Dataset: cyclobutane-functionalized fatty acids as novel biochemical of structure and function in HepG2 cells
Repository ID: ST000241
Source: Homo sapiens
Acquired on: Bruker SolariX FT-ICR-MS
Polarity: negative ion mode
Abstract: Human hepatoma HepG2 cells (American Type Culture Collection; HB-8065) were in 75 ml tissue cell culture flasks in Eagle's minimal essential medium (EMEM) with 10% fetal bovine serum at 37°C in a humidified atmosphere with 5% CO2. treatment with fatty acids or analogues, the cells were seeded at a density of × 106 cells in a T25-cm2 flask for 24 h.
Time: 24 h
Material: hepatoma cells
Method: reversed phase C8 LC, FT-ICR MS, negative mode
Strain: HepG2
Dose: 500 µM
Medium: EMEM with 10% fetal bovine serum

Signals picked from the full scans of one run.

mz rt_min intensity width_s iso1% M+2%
238.850 26.54 6.7e5 15 38 -
371.277 26.54 3.7e5 9 45 -
642.527 26.54 2.0e5 17 - -
1704.151 26.54 1.9e5 5 102 -
1474.014 26.54 1.9e5 33 - -
1498.008 26.54 1.4e5 13 102 -
1537.031 26.54 1.3e5 10 - -
742.522 26.55 2.6e7 17 46 11
716.508 26.55 1.0e7 17 41 -
247.522 26.55 1.5e6 13 43 -
1006.672 26.55 1.1e6 9 66 39
667.538 26.55 4.4e5 10 - -
1433.983 26.55 3.1e5 14 84 -
247.522 26.57 1.5e6 12 42 -
1460.003 26.57 1.3e6 13 87 39
1486.010 26.57 1.3e6 13 98 43
788.525 26.57 1.1e6 39 - -
754.521 26.57 7.3e5 21 42 -
690.493 26.57 3.1e5 16 53 -
371.265 26.57 2.2e5 14 - -
1445.034 26.57 2.1e5 26 - -
148.515 26.57 1.6e5 18 - -
358.269 26.57 1.5e5 14 - -
961.741 26.57 1.3e5 35 - -
641.524 26.58 4.7e5 13 - -
1512.020 26.58 2.4e5 45 - -
1536.027 26.58 1.5e5 13 - -
805.514 26.58 1.5e5 18 - -
870.643 26.60 6.9e5 11 49 -
1532.019 26.60 2.0e5 21 100 -
1524.026 26.60 2.0e5 34 86 -
668.541 26.60 1.9e5 14 - -
724.512 26.60 1.4e5 17 - -
1514.033 26.60 1.3e5 11 - -
827.082 26.61 1.7e5 39 - -
1446.042 26.61 1.5e5 16 - -
693.552 26.61 1.4e5 17 - -
810.506 26.63 3.7e5 25 - -
671.068 26.63 1.5e5 40 - -
743.569 26.63 1.4e5 8 - -
780.373 26.64 1.4e6 11 38 8
987.757 26.64 1.4e5 17 - -
789.528 26.66 5.4e5 33 - -
844.629 26.66 3.1e5 9 63 -
780.535 26.66 2.8e5 29 51 -
1513.028 26.66 1.9e5 26 - -
971.702 26.66 1.8e5 14 - -
1016.692 26.69 2.9e5 8 63 -
815.543 26.69 1.5e5 23 - -
990.678 26.70 7.3e5 9 58 19
1176.245 26.72 1.6e5 14 80 -
638.580 26.72 1.5e5 9 - -
1034.699 26.72 1.5e5 4 - -
1000.710 26.73 1.4e5 5 - -
751.515 26.73 1.4e5 26 - -
997.716 26.75 5.6e5 13 69 -
1023.729 26.75 4.1e5 13 67 -
1173.247 26.75 3.1e5 8 94 91
814.540 26.75 2.3e5 44 - -
854.649 26.76 3.1e5 10 - -
637.576 26.76 2.1e5 7 - -
678.589 26.79 1.4e5 19 - -
828.635 26.82 2.9e5 10 61 -
1020.687 26.85 6.6e5 9 50 22
750.526 26.87 3.4e5 8 42 -
1026.750 26.88 2.6e5 15 - -
830.570 26.88 2.3e5 58 - -
1001.730 26.88 2.2e5 13 - -
964.761 26.91 1.3e5 32 - -
652.575 26.91 1.3e5 12 - -
999.732 26.93 6.4e5 12 63 -
858.643 26.93 2.8e5 12 - -
804.545 26.93 1.5e5 73 - -
1002.732 26.94 1.5e5 22 - -
919.697 26.94 1.4e5 14 - -
1027.745 26.97 1.4e5 22 - -
669.553 26.97 1.3e5 16 - -
1025.746 26.99 3.3e5 26 - -
818.443 26.99 2.3e5 10 - -
1007.780 26.99 1.5e5 12 - -
871.619 27.00 2.0e5 15 - -
1015.784 27.02 3.0e5 27 - -
897.633 27.02 1.4e5 10 - -
990.774 27.03 3.2e5 27 - -
692.605 27.05 1.1e6 13 45 15
256.194 27.05 4.1e5 14 - -
1004.692 27.05 2.4e5 10 49 -
1013.769 27.05 2.0e5 18 88 -
828.557 27.05 1.3e5 24 - -
837.523 27.06 1.7e5 26 - -
776.507 27.06 1.3e5 9 - -
794.551 27.08 6.7e5 26 70 21
987.756 27.08 2.9e5 18 - -
666.590 27.11 4.8e5 11 48 -
768.536 27.14 9.0e6 22 49 12
256.195 27.14 5.1e5 12 47 -
1196.741 27.14 1.4e5 9 91 -
808.403 27.15 1.6e6 10 42 6
1034.701 27.15 7.9e5 9 70 32
1538.041 27.15 3.8e5 14 94 58
1500.025 27.15 2.5e5 26 66 50
1250.262 27.17 1.6e5 13 - -
842.649 27.17 1.6e5 11 - -
988.759 27.17 1.6e5 19 - -
384.286 27.17 1.4e5 21 - -
831.529 27.17 1.4e5 17 84 -
730.523 27.18 5.8e5 31 48 16
963.757 27.18 1.5e5 40 - -
756.537 27.20 4.6e5 21 59 -
992.790 27.20 3.8e5 25 - -
1247.259 27.20 2.2e5 10 98 107
764.505 27.20 1.3e5 22 - -
1017.800 27.21 2.3e5 32 77 -
884.603 27.21 1.4e5 22 - -
836.520 27.23 3.0e5 23 - -
872.658 27.24 4.7e5 8 51 -
828.555 27.24 1.8e5 71 - -
803.543 27.26 5.0e5 61 - -
840.553 27.26 1.6e5 56 - -
989.771 27.29 5.0e5 25 - -
706.620 27.29 1.5e5 13 - -
778.532 27.30 2.7e5 73 - -
1016.788 27.30 2.4e5 26 - -
821.568 27.30 1.8e5 24 - -
1018.707 27.32 3.0e5 10 81 44
802.540 27.33 9.4e5 93 - -
954.695 27.38 4.0e5 13 61 35
901.665 27.38 3.6e5 15 82 33
750.511 27.39 4.4e5 81 - -
680.605 27.39 3.8e5 9 40 -
899.649 27.39 2.8e5 16 - -
979.707 27.39 2.5e5 15 68 -
927.678 27.41 1.0e6 13 53 26
820.564 27.41 3.0e5 15 - -
953.692 27.42 6.5e5 14 - -
873.634 27.42 1.6e5 21 - -
776.525 27.44 1.9e6 98 47 -
991.786 27.44 5.0e5 28 - -
856.665 27.44 3.0e5 12 64 -
935.727 27.44 2.5e5 14 71 -
930.678 27.45 1.7e5 19 - -
961.741 27.47 2.2e5 18 77 -
751.514 27.47 2.0e5 43 - -
776.544 27.47 1.6e5 83 - -
1005.721 27.47 1.5e5 6 - -
865.690 27.47 1.3e5 12 - -
900.652 27.48 1.8e5 15 - -
846.473 27.48 1.4e5 13 - -
827.082 27.50 1.3e5 52 - -
891.704 27.57 1.9e5 20 82 -
1323.270 27.60 1.9e5 9 68 -
917.718 27.62 1.3e5 15 - -
1321.265 27.63 1.4e5 6 - -
836.433 27.66 1.8e6 11 47 10
894.723 27.66 1.7e5 16 - -
853.556 27.66 1.3e5 14 - -
694.620 27.69 8.4e5 12 47 15
955.708 27.77 2.5e6 11 64 29
981.722 27.77 1.3e6 13 60 31
929.694 27.77 9.3e5 12 76 29
239.522 27.78 4.3e5 11 - -
932.694 27.78 2.5e5 8 - -
318.594 27.78 1.5e5 10 62 -
972.696 27.78 1.4e5 13 - -
800.465 27.80 2.2e5 50 47 -
1656.218 27.80 1.3e5 9 - -
745.521 27.81 1.4e5 7 - -
963.757 27.83 6.0e5 12 63 26
1007.736 27.83 1.6e5 22 73 -
989.770 27.84 2.8e5 13 85 33
937.743 27.84 2.6e5 13 89 -
971.762 27.84 2.3e5 25 - -
770.534 27.87 1.4e5 9 - -
969.723 27.87 1.3e5 12 - -
945.748 27.89 4.3e5 24 59 -
744.508 27.89 1.9e5 11 - -
770.552 27.90 1.3e6 23 43 13
919.733 27.90 5.0e5 32 74 -
787.510 27.90 1.3e5 24 - -
893.720 27.93 2.6e5 22 - -
1478.039 27.93 1.4e5 13 - -
744.537 27.95 5.4e6 25 47 -
239.522 27.95 8.2e5 10 - -
248.194 27.95 3.0e5 24 - -
1464.033 27.96 4.5e5 20 106 55
781.515 27.96 2.0e5 29 - -
718.523 27.98 1.3e7 25 45 10
1450.015 27.98 2.0e5 23 104 -
1490.041 27.98 2.0e5 19 101 -
746.544 27.99 7.2e5 20 - -
1438.015 27.99 5.2e5 20 92 48
239.856 27.99 3.4e5 16 - -
745.558 27.99 2.1e5 18 - -
1648.272 27.99 1.9e5 13 - -
1395.280 27.99 1.8e5 8 115 -
248.529 27.99 1.4e5 24 - -
974.780 28.00 5.3e5 22 - -
718.490 28.00 2.5e5 15 - -
1476.031 28.00 1.7e5 27 - -
830.570 28.00 1.3e5 27 - -
718.556 28.02 2.3e5 24 56 -
1621.246 28.02 2.2e5 12 89 -
744.511 28.02 1.7e5 12 - -
923.755 28.03 2.5e5 9 - -
359.277 28.03 1.9e5 25 48 -
1647.266 28.03 1.5e5 7 - -
1452.020 28.03 1.4e5 9 - -
796.566 28.05 1.8e5 31 64 -
718.567 28.05 1.6e5 12 - -
864.462 28.12 1.8e6 10 46 13
1009.752 28.12 2.3e5 10 85 -
786.507 28.12 2.0e5 33 - -
1403.933 28.12 1.5e5 31 - -
983.738 28.14 5.6e5 13 70 41
957.724 28.15 4.1e5 10 63 38
719.511 28.17 2.5e5 8 - -
921.749 28.20 5.9e5 23 - -
991.787 28.20 1.7e5 12 - -
947.763 28.22 1.4e6 23 70 -
973.777 28.23 7.3e5 23 - -
975.786 28.23 1.8e5 29 - -
922.752 28.24 3.9e5 25 - -
1470.296 28.32 1.3e5 12 126 -
887.709 28.47 5.0e6 16 59 19
295.924 28.47 2.9e5 16 59 -
890.719 28.51 2.6e5 18 - -
892.492 28.57 4.4e5 6 - -
1001.806 28.60 1.3e5 6 - -
949.779 28.62 2.6e5 7 68 -
748.551 28.62 2.0e5 22 - -
1545.308 28.62 1.4e5 10 - -
975.792 28.63 3.9e5 6 60 -
875.710 28.65 2.2e5 8 - -
901.724 28.66 1.4e5 11 64 -
920.522 28.89 5.1e5 8 62 -
929.753 28.92 2.2e5 12 65 -
903.740 28.95 4.0e5 11 72 27
877.725 28.99 2.9e5 11 64 -
827.084 29.04 1.3e5 21 - -
948.551 29.23 4.4e5 10 73 20
931.769 29.26 2.0e5 10 - -
747.548 29.44 3.8e5 103 - -
976.580 29.53 5.2e5 10 54 -
1230.001 29.61 1.4e5 14 - -
1257.014 29.65 1.5e5 7 - -
1211.952 29.68 1.6e5 10 98 -
1231.000 29.68 1.3e5 6 - -
1256.008 29.69 1.3e5 14 - -
751.514 29.74 1.4e5 46 - -
1004.610 29.86 3.5e5 9 38 -
750.511 30.04 3.4e5 79 - -
751.514 30.16 1.7e5 14 - -
742.522 30.20 1.4e5 39 - -
1032.639 30.23 1.5e5 13 - -
778.532 30.34 1.6e5 130 - -
798.581 30.52 1.3e5 26 - -
751.514 30.53 1.5e5 22 - -
777.529 30.79 5.8e5 454 - -
800.465 30.86 1.3e5 45 - -
882.598 31.13 1.8e5 82 - -
772.567 31.29 1.8e5 40 - -
718.523 31.94 1.4e5 77 - -
778.532 32.52 1.9e5 81 - -
829.557 32.61 1.4e5 42 - -
800.464 32.97 1.5e5 22 - -
883.601 33.83 1.4e5 11 - -
671.068 35.03 1.3e5 67 - -
827.082 35.31 1.4e5 125 - -
793.515 35.34 2.0e5 102 - -
778.532 36.65 1.9e5 35 - -
751.514 36.65 1.6e5 95 - -
793.516 36.86 1.4e5 16 - -
793.515 37.19 1.4e5 41 - -
827.082 37.24 1.5e5 30 - -
751.515 37.55 1.3e5 18 - -
751.514 37.89 1.4e5 20 - -
671.068 38.39 1.3e5 79 - -
827.082 38.43 1.5e5 20 - -
793.515 38.88 1.5e5 92 - -
844.509 38.91 1.4e5 52 - -
882.598 39.15 1.4e5 33 - -
778.532 39.25 1.5e5 123 - -
1395.868 39.27 1.3e5 6 - -
748.551 39.30 1.4e5 29 - -
882.598 40.06 1.4e5 23 - -
844.509 40.36 1.6e5 83 - -
748.551 40.36 1.3e5 18 - -
854.568 40.54 1.4e5 19 - -
882.597 40.59 1.4e5 24 - -
1449.911 40.69 1.7e5 16 - -
1449.912 40.97 1.5e5 41 103 -
778.532 41.11 1.7e5 106 - -
854.568 41.20 1.4e5 39 - -
1450.913 41.41 1.3e5 13 - -
844.509 41.56 1.4e5 59 - -
827.083 41.57 1.3e5 135 - -
858.599 41.63 1.4e5 13 - -
1423.898 41.77 2.9e5 68 79 -
1371.872 41.86 2.1e5 97 - -
854.568 41.96 1.3e5 23 - -
1398.887 41.99 3.1e5 39 56 -
854.568 42.17 1.5e5 12 - -
1397.884 42.39 2.7e5 98 - -
1372.876 42.66 1.8e5 106 - -
854.568 42.83 1.4e5 19 - -
827.083 42.98 1.3e5 40 - -
857.651 43.23 1.3e5 34 - -
778.531 43.41 1.6e5 39 - -
1371.872 43.57 1.4e5 17 - -
844.509 43.81 1.6e5 90 - -
827.081 43.81 1.4e5 13 - -
778.531 43.99 1.5e5 88 - -
1399.897 44.14 2.2e5 11 - -
671.067 44.18 1.5e5 19 - -
1453.936 44.29 1.3e5 7 - -
671.068 44.36 1.5e5 15 - -
803.543 44.59 3.0e5 66 - -
751.514 44.84 1.6e5 27 - -
827.083 44.99 1.3e5 46 - -
1451.927 45.04 2.1e5 76 - -
1452.930 45.12 2.4e5 101 - -
1425.912 45.18 4.1e5 103 - -
1426.915 45.30 3.4e5 90 - -
778.532 45.30 1.3e5 47 - -
1401.907 45.35 1.8e5 49 - -
1451.928 45.47 1.8e5 25 - -
1399.900 45.60 3.4e5 106 - -
1427.918 45.80 1.8e5 88 - -
844.509 45.83 1.5e5 150 - -
827.083 45.87 1.3e5 70 - -
1400.903 45.98 2.8e5 90 - -
1451.926 46.05 1.3e5 17 - -
1427.918 46.42 1.6e5 10 - -
671.067 46.50 1.3e5 41 - -
1452.933 46.50 1.3e5 13 - -
827.083 46.96 1.3e5 18 - -
778.532 47.05 1.3e5 9 - -
1425.914 48.02 1.8e5 26 - -
671.067 48.32 1.4e5 66 - -
747.548 48.43 1.3e5 38 - -
793.514 48.65 1.3e5 4 - -
827.084 48.80 1.4e5 10 - -
857.651 49.09 1.3e5 16 - -
671.068 49.22 1.7e5 46 - -
747.548 49.22 1.3e5 16 - -
844.509 49.52 1.7e5 51 - -
827.083 49.55 1.3e5 47 - -
1453.942 49.95 1.3e5 16 126 -
827.082 50.45 1.4e5 39 - -
1454.949 50.62 1.4e5 26 - -
1454.947 50.98 1.7e5 25 70 -
1453.944 51.04 1.8e5 41 - -
1429.933 51.06 1.6e5 32 - -
1427.927 51.15 3.6e5 37 92 -
748.552 51.15 1.4e5 40 - -
778.532 51.21 3.1e5 35 - -
870.523 51.21 3.0e5 13 - -
844.509 51.22 3.4e5 25 - -
1401.918 51.22 1.9e5 20 106 -
912.492 51.22 1.3e5 29 - -
859.603 51.22 1.3e5 22 - -
871.526 51.25 1.6e5 20 - -
854.568 51.27 5.8e5 40 - -
845.512 51.27 2.4e5 20 - -
802.520 51.27 1.3e5 33 - -
776.526 51.28 2.0e6 47 47 -
858.600 51.28 2.0e5 39 - -
802.540 51.31 1.3e6 46 52 19
829.557 51.31 7.8e5 40 - -
896.538 51.33 1.8e5 28 - -
750.511 51.37 5.2e5 44 49 -
855.572 51.37 3.1e5 34 - -
806.571 51.37 1.6e5 46 - -
964.520 51.37 1.3e5 18 - -
749.564 51.46 2.6e5 33 - -
830.573 51.46 1.7e5 15 - -
830.557 51.48 2.1e5 38 - -
802.560 51.48 1.3e5 30 - -
857.652 51.49 3.3e5 22 54 -
828.554 51.51 1.4e6 46 - -
671.068 51.51 1.7e5 56 - -
882.599 51.51 1.6e5 41 - -
747.548 51.52 3.0e5 37 - -
790.541 51.55 1.6e5 11 - -
826.087 51.58 3.5e5 76 - -
792.520 51.60 2.8e5 22 - -
981.098 51.63 1.6e5 57 - -
828.495 51.64 1.3e5 22 - -
854.508 51.66 1.6e5 18 - -
194.927 51.93 1.6e5 12 - -
827.083 51.94 1.8e5 48 - -
827.083 54.08 1.4e5 42 - -
827.083 57.08 1.4e5 102 - -
981.096 58.13 1.3e5 6 - -
671.068 59.37 1.7e5 29 - -
